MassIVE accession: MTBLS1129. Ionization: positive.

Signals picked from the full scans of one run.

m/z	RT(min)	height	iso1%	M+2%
392.188	2.62	7.6e3	-	-
383.899	2.62	1.1e4	-	-
442.589	2.62	8.7e3	64	-
574.493	2.62	6.0e3	-	-
574.695	2.62	5.6e3	-	-
608.311	2.62	5.3e3	54	-
383.891	2.63	1.2e4	74	-
575.341	2.63	8.3e3	62	-
456.646	2.63	5.8e3	-	-
118.064	2.63	5.4e3	-	-
310.200	2.63	7.4e3	-	-
677.643	2.63	6.0e3	-	-
456.845	2.63	6.0e3	-	-
790.421	2.63	5.8e3	-	-
677.786	2.63	5.3e3	-	-
677.498	2.64	7.2e3	-	-
483.937	2.64	6.8e3	92	-
363.204	2.64	5.7e3	-	-
677.357	2.64	5.6e3	-	-
363.454	2.64	5.2e3	-	-
725.397	2.64	6.7e3	78	-
350.114	2.65	1.6e4	-	-
495.266	2.65	5.9e3	-	-
388.253	2.66	5.4e4	16	-
371.228	2.66	3.1e4	15	-
325.190	2.66	3.0e4	20	-
593.911	2.66	1.4e4	-	-
594.110	2.66	9.8e3	-	-
593.705	2.66	8.6e3	-	-
594.312	2.66	7.0e3	-	-
409.181	2.66	7.0e3	-	-
519.766	2.67	6.9e3	66	-
706.086	2.67	5.4e3	-	-
494.273	2.67	5.3e3	-	-
687.319	2.68	1.3e4	67	-
667.101	2.68	8.7e3	-	-
699.360	2.68	6.8e3	44	-
667.344	2.68	6.3e3	-	-
118.121	2.68	5.6e3	-	-
377.145	2.68	8.1e3	-	-
417.450	2.69	2.6e4	45	-
417.700	2.69	2.3e4	-	-
556.265	2.69	1.6e4	87	-
814.917	2.69	1.5e4	85	-
272.186	2.69	1.5e4	-	-
537.612	2.69	8.1e3	81	-
672.351	2.69	7.2e3	69	-
605.306	2.69	5.7e3	68	-
617.360	2.69	2.8e4	31	8
147.091	2.69	1.3e4	12	-
215.125	2.69	1.1e4	-	-
246.170	2.69	6.0e3	-	-
291.143	2.70	4.5e4	14	-
830.402	2.70	5.7e3	-	-
758.970	2.70	5.9e4	-	-
777.885	2.70	5.5e4	-	-
758.774	2.70	5.0e4	13	-
759.172	2.70	4.8e4	-	-
759.373	2.70	3.3e4	-	-
777.633	2.70	3.0e4	139	-
948.461	2.70	2.9e4	57	-
541.284	2.70	2.8e4	56	-
948.211	2.70	2.5e4	97	-
778.385	2.70	2.4e4	-	-
758.572	2.70	2.3e4	63	-
766.562	2.70	1.3e4	-	-
766.765	2.70	1.1e4	-	-
947.963	2.70	1.1e4	-	-
787.367	2.70	8.5e3	53	-
766.964	2.70	6.8e3	-	-
437.868	2.70	6.4e3	-	-
957.949	2.70	5.9e3	-	-
787.116	2.70	5.4e3	138	-
766.361	2.71	1.1e4	19	-
793.380	2.71	6.1e3	-	-
330.201	2.71	5.9e3	-	-
957.701	2.71	5.6e3	91	-
511.759	2.72	8.3e3	-	-
511.507	2.72	8.0e3	66	-
578.806	2.72	6.4e3	77	-
573.305	2.72	6.2e3	29	-
231.907	2.72	5.9e3	-	-
491.936	2.73	1.3e4	-	-
737.389	2.73	5.8e3	74	-
394.874	2.73	1.5e4	-	-
491.931	2.73	1.4e4	67	-
622.798	2.73	7.8e3	79	-
218.151	2.73	5.5e3	-	-
506.264	2.73	5.4e3	-	-
591.811	2.73	5.3e3	79	-
282.171	2.74	3.2e4	16	-
478.241	2.74	1.8e4	66	-
478.491	2.74	1.7e4	-	-
413.884	2.74	1.5e4	65	-
447.563	2.74	1.1e4	71	-
556.296	2.74	5.7e3	102	-
400.581	2.74	5.4e3	82	-
254.115	2.74	1.4e4	-	-
478.734	2.74	1.0e4	-	-
456.683	2.74	6.3e3	-	-
538.782	2.75	2.0e4	33	-
538.532	2.75	1.9e4	73	-
637.317	2.75	6.8e3	119	-
431.232	2.75	6.6e3	-	-
431.027	2.75	5.5e3	-	-
599.387	2.75	2.4e4	34	-
415.253	2.75	2.0e4	-	-
263.138	2.75	1.7e4	-	-
255.942	2.75	1.3e4	-	-
343.543	2.75	1.2e4	-	-
300.199	2.75	1.1e4	37	-
453.207	2.75	6.2e3	25	-
365.868	2.75	5.6e3	58	-
343.871	2.76	7.2e3	35	-
657.078	2.76	5.9e3	50	-
525.866	2.76	9.6e3	-	-
526.066	2.76	7.4e3	-	-
525.668	2.76	6.1e3	-	-
416.202	2.77	1.1e4	-	-
343.127	2.77	1.0e4	-	-
273.955	2.77	5.8e3	-	-
544.628	2.78	7.7e3	78	-
277.802	2.78	7.7e3	-	-
793.444	2.78	7.2e3	44	-
356.684	2.78	6.7e3	-	-
680.358	2.78	5.7e3	32	-
442.927	2.78	1.7e4	77	-
663.883	2.78	7.9e3	72	-
248.220	2.79	2.0e4	-	-
446.263	2.79	5.2e3	-	-
501.284	2.80	1.4e4	-	-
609.294	2.80	7.0e3	-	-
245.135	2.80	5.3e3	-	-
462.255	2.80	1.5e4	-	-
472.771	2.80	7.4e3	53	-
443.603	2.80	6.6e3	-	-
118.121	2.80	6.1e3	-	-
530.757	2.81	5.6e3	78	-
578.306	2.82	2.9e4	95	-
433.982	2.82	1.6e4	45	-
434.231	2.82	1.3e4	-	-
429.731	2.82	7.1e3	-	-
429.483	2.82	6.5e3	53	-
469.259	2.82	5.4e3	65	-
272.933	2.82	7.8e3	-	-
521.776	2.83	6.7e3	71	-
498.942	2.83	1.2e4	95	-
459.278	2.83	1.0e4	28	-
497.228	2.83	5.3e3	-	-
476.305	2.84	6.5e4	19	-
481.261	2.84	4.5e4	18	-
307.482	2.85	8.7e3	-	-
273.951	2.85	5.3e3	-	-
565.606	2.86	5.4e4	89	-
594.618	2.86	9.8e3	79	-
433.940	2.86	8.9e3	-	-
554.266	2.86	8.6e3	97	-
434.195	2.86	8.4e3	-	-
578.252	2.86	7.1e3	74	-
500.190	2.86	6.0e3	43	-
847.895	2.86	5.2e3	98	-
469.998	2.87	1.7e4	-	-
469.750	2.87	3.7e4	-	-
469.501	2.87	3.3e4	59	-
393.955	2.87	2.7e4	-	-
402.690	2.87	1.9e4	-	-
402.940	2.87	1.8e4	-	-
785.392	2.87	1.7e4	88	-
474.908	2.87	1.6e4	88	-
625.664	2.87	1.4e4	103	-
536.580	2.87	1.3e4	84	-
501.603	2.87	9.2e3	89	-
403.187	2.87	7.7e3	-	-
470.255	2.87	7.1e3	-	-
360.190	2.88	9.9e3	-	-
539.776	2.88	6.0e3	58	-
516.310	2.88	5.5e3	31	-
218.148	2.89	5.7e3	-	-
562.627	2.89	5.9e3	95	-
255.942	2.90	1.3e4	-	-
272.933	2.90	7.6e3	-	-
462.742	2.90	7.6e3	59	-
520.331	2.91	5.2e4	-	-
525.287	2.91	3.5e4	18	-
177.952	2.91	6.4e3	-	-
218.151	2.91	6.1e3	-	-
394.863	2.92	7.8e3	68	-
572.814	2.93	1.4e4	57	-
471.258	2.93	9.3e3	-	-
471.010	2.93	7.5e3	71	-
591.788	2.93	7.0e3	57	-
583.802	2.93	6.9e3	-	-
304.211	2.93	6.3e3	-	-
564.319	2.93	2.3e4	61	-
532.625	2.93	1.1e4	83	-
279.092	2.94	8.2e3	-	-
400.242	2.94	5.0e4	59	-
610.848	2.94	2.7e4	62	-
441.267	2.94	1.1e4	45	-
599.850	2.95	4.6e4	62	-
448.211	2.95	4.0e4	70	-
514.805	2.95	2.3e4	61	-
671.814	2.95	1.1e4	82	-
621.837	2.95	8.2e3	70	-
460.858	2.95	6.6e3	69	-
434.220	2.95	6.0e3	-	-
619.329	2.95	5.4e3	-	-
412.888	2.95	9.8e3	67	-
571.333	2.95	5.9e3	25	-
433.969	2.95	5.3e3	-	-
529.399	2.96	1.6e4	32	-
257.975	2.96	5.5e3	-	-
564.358	2.97	4.2e4	22	4
569.312	2.97	2.2e4	23	-
606.845	2.97	6.1e3	-	-
441.181	2.98	5.0e4	16	32
377.181	2.98	1.2e4	15	-
463.164	2.98	1.2e4	22	34
468.971	2.98	1.0e4	-	-
276.126	2.98	9.6e3	-	-
611.969	2.99	2.7e4	115	-
459.982	2.99	1.4e4	-	-
437.253	3.00	9.5e3	-	-
183.184	3.00	8.3e3	-	-
265.220	3.00	7.2e3	-	-
436.751	3.00	6.6e3	37	-
783.357	3.01	5.5e3	-	-
298.043	3.02	5.8e4	-	-
279.094	3.02	5.5e4	13	-
198.939	3.02	1.9e4	-	-
316.054	3.02	1.9e4	-	-
188.915	3.02	9.8e3	-	-
231.907	3.02	8.7e3	-	-
151.034	3.02	8.0e3	-	-
120.080	3.02	7.5e3	-	-
273.954	3.02	7.4e3	-	-
126.990	3.02	5.3e3	-	-
783.855	3.03	1.5e4	74	-
255.943	3.03	1.3e4	-	-
156.040	3.03	9.4e3	-	-
535.552	3.03	6.7e3	68	-
594.827	3.03	5.3e3	-	-
608.382	3.04	2.8e4	-	-
613.337	3.04	1.5e4	25	-
554.280	3.04	1.2e4	51	-
779.894	3.05	7.4e3	88	-
646.844	3.05	5.7e3	81	-
532.916	3.05	5.5e3	88	-
520.270	3.06	2.9e4	84	-
258.212	3.06	4.7e4	34	-
515.419	3.06	2.4e4	30	-
551.700	3.06	1.4e4	-	-
689.111	3.06	1.1e4	-	-
551.901	3.06	1.1e4	-	-
551.501	3.06	9.4e3	-	-
540.042	3.06	8.6e3	-	-
552.103	3.06	6.3e3	-	-
539.793	3.07	6.0e3	99	-
481.235	3.08	3.4e4	73	-
268.190	3.08	1.5e4	-	-
721.348	3.08	8.7e3	86	-
505.765	3.08	6.3e3	-	-
558.274	3.08	6.0e3	104	-
556.992	3.09	1.8e4	90	-
491.256	3.09	6.7e3	83	-
627.326	3.09	5.9e3	117	-
736.877	3.09	5.3e3	-	-
652.408	3.09	1.9e4	32	-
279.089	3.09	7.7e3	25	-
218.151	3.09	5.8e3	-	-
843.629	3.09	5.5e3	-	-
539.294	3.10	9.2e3	-	-
675.101	3.10	5.7e3	-	-
443.008	3.10	5.4e3	-	-
505.593	3.10	5.4e3	-	-
590.817	3.11	1.1e4	61	-
726.339	3.11	3.2e4	78	-
243.206	3.11	1.6e4	-	-
497.215	3.11	1.1e4	74	-
651.324	3.11	7.4e3	102	-
451.215	3.12	7.6e3	-	-
326.824	3.12	1.2e4	52	-
506.270	3.12	7.3e3	66	-
680.355	3.12	5.9e3	48	-
490.234	3.12	5.3e3	-	-
345.127	3.13	8.4e3	-	-
422.548	3.13	6.2e3	-	-
713.682	3.14	1.7e4	121	-
696.433	3.14	1.1e4	-	-
701.393	3.14	7.0e3	-	-
545.254	3.14	5.7e3	42	-
273.166	3.15	1.7e4	13	-
239.088	3.15	3.3e4	10	-
229.142	3.15	1.3e4	12	-
260.185	3.15	1.3e4	-	-
217.104	3.16	8.2e3	-	-
905.382	3.16	5.8e3	-	-
358.713	3.16	6.5e3	40	-
204.104	3.17	8.6e3	-	-
569.273	3.17	6.5e3	95	-
241.105	3.18	1.9e4	-	-
477.304	3.18	5.7e3	-	-
740.464	3.19	9.0e3	-	-
286.227	3.20	2.4e4	-	-
430.242	3.21	2.5e4	21	-
97.991	3.22	4.6e4	-	-
423.169	3.23	9.2e3	-	-
791.421	3.23	7.2e3	57	-
431.708	3.23	7.1e3	-	-
791.674	3.23	6.3e3	-	-
633.541	3.23	6.0e3	-	-
576.319	3.23	5.6e3	38	-
784.478	3.24	6.1e3	-	-
645.342	3.25	5.7e3	94	-
339.047	3.25	1.1e4	14	-
232.169	3.25	5.6e3	-	-
622.348	3.26	2.8e4	63	-
641.322	3.26	1.1e4	25	-
450.039	3.26	7.5e3	-	-
215.048	3.26	7.1e3	-	-
259.203	3.26	2.2e4	-	-
427.882	3.26	1.2e4	70	-
633.336	3.26	1.1e4	67	-
553.780	3.27	9.3e3	39	-
423.272	3.27	6.7e3	-	-
828.514	3.27	5.5e3	-	-
414.761	3.27	5.3e3	-	-
554.030	3.28	6.6e3	-	-
218.151	3.28	5.5e3	-	-
149.045	3.28	2.4e4	-	-
553.537	3.28	9.0e3	-	-
251.006	3.28	7.1e3	-	-
631.343	3.28	5.3e3	-	-
203.063	3.30	1.1e4	-	-
736.442	3.30	7.6e3	-	-
299.109	3.30	3.1e4	10	-
758.427	3.30	7.8e3	40	-
406.652	3.31	1.6e4	36	-
445.288	3.32	7.9e3	43	-
910.055	3.32	5.3e3	-	-
285.131	3.32	1.3e4	-	-
766.856	3.32	1.1e4	-	-
905.930	3.32	9.3e3	-	-
819.151	3.32	6.7e3	-	-
185.114	3.33	2.9e4	-	-
769.613	3.33	1.3e4	-	-
651.290	3.33	1.0e4	-	-
906.099	3.33	8.9e3	-	-
591.645	3.33	6.2e3	96	-
846.070	3.33	4.3e4	-	-
651.136	3.33	2.0e4	-	-
650.986	3.33	1.9e4	-	-
939.741	3.33	1.5e4	-	-
712.086	3.33	1.0e4	-	-
779.618	3.33	8.9e3	-	-
996.511	3.33	6.9e3	-	-
712.225	3.33	6.6e3	-	-
849.862	3.33	6.4e3	-	-
846.475	3.34	9.8e3	-	-
714.649	3.34	8.3e3	-	-
576.374	3.34	7.1e3	34	-
612.313	3.34	5.8e3	-	-
689.349	3.34	5.3e3	-	-
715.508	3.34	5.8e3	-	-
705.310	3.35	3.4e4	-	-
750.461	3.35	2.7e4	38	12
240.150	3.35	2.1e4	-	-
772.439	3.35	9.9e3	-	-
536.283	3.35	2.9e4	61	-
467.303	3.35	9.8e3	-	-
592.372	3.35	6.1e3	-	-
469.776	3.35	5.8e3	-	-
939.960	3.36	1.8e4	-	-
940.072	3.36	1.7e4	-	-
276.041	3.36	1.5e4	-	-
940.185	3.36	1.3e4	-	-
254.056	3.36	8.2e3	-	-
940.407	3.36	5.9e3	-	-
857.577	3.36	5.5e3	-	-
254.060	3.36	7.6e3	-	-
942.393	3.37	1.3e4	74	-
594.549	3.37	8.4e3	39	-
641.248	3.37	7.9e3	-	-
594.297	3.37	6.7e3	74	-
489.313	3.38	1.2e4	56	-
922.394	3.39	6.9e3	104	-
656.155	3.39	6.8e3	-	-
819.693	3.39	6.3e3	-	-
491.789	3.39	6.1e3	53	-
726.912	3.39	5.9e3	-	-
922.838	3.39	5.7e3	-	-
830.359	3.39	1.5e4	-	-
830.664	3.39	1.0e4	-	-
998.686	3.39	9.2e3	-	-
922.508	3.39	8.9e3	-	-
755.234	3.39	7.8e3	-	-
425.397	3.40	5.6e4	-	-
411.190	3.40	1.5e4	-	-
991.439	3.40	1.5e4	-	-
425.557	3.40	1.2e4	-	-
